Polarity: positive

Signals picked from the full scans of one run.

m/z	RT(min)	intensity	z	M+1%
140.995	6.79	7.9e1	-	-
158.001	6.79	2.4e1	-	-
313.900	6.80	2.2e1	-	-
100.958	6.81	4.0e1	-	-
101.009	6.82	7.2e1	-	-
141.982	6.82	4.0e1	-	-
112.516	6.82	2.3e1	-	-
142.989	6.83	4.5e1	-	-
297.085	6.84	3.1e1	-	-
135.079	6.84	2.9e1	-	-
209.110	6.84	2.9e1	-	-
116.969	6.85	2.3e1	-	-
602.308	6.85	2.2e1	-	-
108.515	6.86	2.6e1	-	-
174.957	6.86	2.5e1	-	-
156.992	6.87	2.3e1	-	-
108.906	6.88	2.3e1	-	-
142.989	6.88	4.7e1	-	-
124.961	6.89	2.8e1	-	-
133.929	6.89	2.7e1	-	-
187.922	6.89	2.4e1	-	-
158.960	6.90	8.4e1	-	-
133.932	6.90	3.2e1	-	-
114.958	6.91	4.4e1	-	-
119.956	6.91	2.7e1	-	-
185.925	6.92	2.5e1	-	-
126.967	6.92	2.4e1	-	-
391.287	6.93	2.4e1	-	-
142.992	6.94	3.2e1	-	-
178.990	6.97	6.0e1	-	-
187.923	6.97	2.7e1	-	-
130.964	6.98	2.7e1	-	-
147.936	6.99	8.0e1	-	-
156.986	6.99	2.5e1	-	-
133.975	7.00	5.1e1	-	-
135.971	7.00	3.2e1	-	-
186.979	7.01	7.1e1	-	-
108.909	7.01	2.4e1	-	-
188.969	7.01	2.4e1	-	-
108.963	7.03	3.3e1	-	-
